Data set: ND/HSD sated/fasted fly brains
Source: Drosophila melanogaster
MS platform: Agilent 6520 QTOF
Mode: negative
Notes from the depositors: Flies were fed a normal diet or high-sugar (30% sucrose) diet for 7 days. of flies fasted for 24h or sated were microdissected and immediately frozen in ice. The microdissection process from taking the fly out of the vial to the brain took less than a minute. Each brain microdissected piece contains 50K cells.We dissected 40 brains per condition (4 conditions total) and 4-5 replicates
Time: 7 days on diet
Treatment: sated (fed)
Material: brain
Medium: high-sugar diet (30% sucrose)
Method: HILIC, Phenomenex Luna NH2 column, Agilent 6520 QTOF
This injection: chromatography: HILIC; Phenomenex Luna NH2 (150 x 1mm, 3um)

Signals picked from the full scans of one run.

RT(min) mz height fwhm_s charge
18.40 173.099 1.1e3 11 -
18.40 152.931 1.1e3 82 -
18.40 176.979 9.1e2 33 -
18.42 328.057 8.5e2 12 -
18.42 171.140 8.0e2 7 -
18.43 272.089 1.8e3 23 -
18.43 1030.015 8.7e2 100 -
18.43 254.906 6.5e2 15 -
18.45 290.906 9.3e2 20 -
18.47 259.921 1.1e3 48 -
18.47 134.970 9.6e2 23 -
18.48 260.920 7.7e2 30 -
18.50 380.903 9.1e2 51 -
18.50 209.935 8.9e2 25 -
18.52 173.109 8.1e2 8 -
18.53 260.918 7.3e2 32 -
18.53 235.922 6.7e2 20 -
18.55 517.850 7.2e2 33 -
18.57 192.906 7.1e2 9 -
18.58 270.887 9.8e2 8 -
18.60 255.233 1.6e3 29 -
18.60 318.889 9.4e2 49 -
18.60 983.988 7.1e2 6 -
18.60 227.203 6.4e2 9 -
18.62 413.822 9.9e2 20 -
18.62 141.017 9.4e2 49 -
18.62 198.954 8.7e2 30 -
18.62 519.847 7.5e2 25 -
18.62 115.077 7.3e2 35 -
18.63 338.067 1.6e3 25 -
18.63 415.868 7.0e2 9 -
18.65 116.962 2.1e3 90 -
18.65 440.872 1.6e3 42 -
18.65 372.867 9.6e2 95 -
18.67 1041.032 1.5e3 7 -
18.67 439.875 8.7e2 29 -
18.67 177.035 6.6e2 17 -
18.68 312.904 1.8e3 25 -
18.68 638.778 7.5e2 13 1
18.68 176.933 7.4e2 6 -
18.70 594.778 1.7e3 15 1
18.70 296.038 1.0e3 6 -
18.70 208.068 9.6e2 22 -
18.70 458.826 9.4e2 16 -
18.70 134.972 8.8e2 15 -
18.70 612.785 8.0e2 23 -
18.70 554.817 7.3e2 10 -
18.72 578.814 2.0e3 18 1
18.72 518.849 1.9e3 20 -
18.72 552.817 1.5e3 16 -
18.72 313.053 1.5e3 7 -
18.72 203.068 1.4e3 7 -
18.72 253.048 1.2e3 8 -
18.72 490.802 1.1e3 38 -
18.72 461.186 8.4e2 6 -
18.72 729.344 8.0e2 6 -
18.72 517.848 8.0e2 15 -
18.72 441.870 7.4e2 15 -
18.73 376.135 2.1e3 6 -
18.73 430.834 1.6e3 74 1
18.73 239.035 1.3e3 6 -
18.73 457.829 1.3e3 12 -
18.73 500.838 1.1e3 19 1
18.73 577.816 9.9e2 12 -
18.73 318.884 9.9e2 6 -
18.73 533.812 9.5e2 13 -
18.73 656.791 8.7e2 17 1
18.73 502.995 8.4e2 7 -
18.73 560.803 7.1e2 16 -
18.73 311.018 7.0e2 10 -
18.73 254.906 6.7e2 20 -
18.73 455.838 6.7e2 22 -
18.75 371.869 1.1e3 10 -
18.75 272.883 7.1e2 14 -
18.75 260.918 7.0e2 12 -
18.77 366.984 1.2e3 9 -
18.77 319.097 1.2e3 6 -
18.77 283.264 9.4e2 31 -
18.77 186.973 7.6e2 25 -
18.77 270.880 7.5e2 13 -
18.78 144.066 1.9e3 8 -
18.80 128.036 1.4e3 8 -
18.80 305.082 1.3e3 7 -
18.80 365.986 1.1e3 11 -
18.82 58.031 1.1e3 10 -
18.82 504.077 9.5e2 9 -
18.82 176.930 8.7e2 13 -
18.83 171.139 9.0e2 25 -
18.85 1041.035 1.4e3 4 -
18.85 369.991 1.0e3 9 -
18.85 374.002 9.8e2 9 -
18.87 387.043 1.8e3 6 -
18.87 70.031 9.5e2 8 -
18.87 175.164 9.2e2 10 -
18.87 218.006 7.5e2 7 -
18.88 59.015 1.7e3 11 -
18.88 385.961 8.1e2 7 -
18.88 278.015 7.6e2 8 -
18.92 425.985 1.3e3 11 -
18.92 233.922 8.7e2 5 -
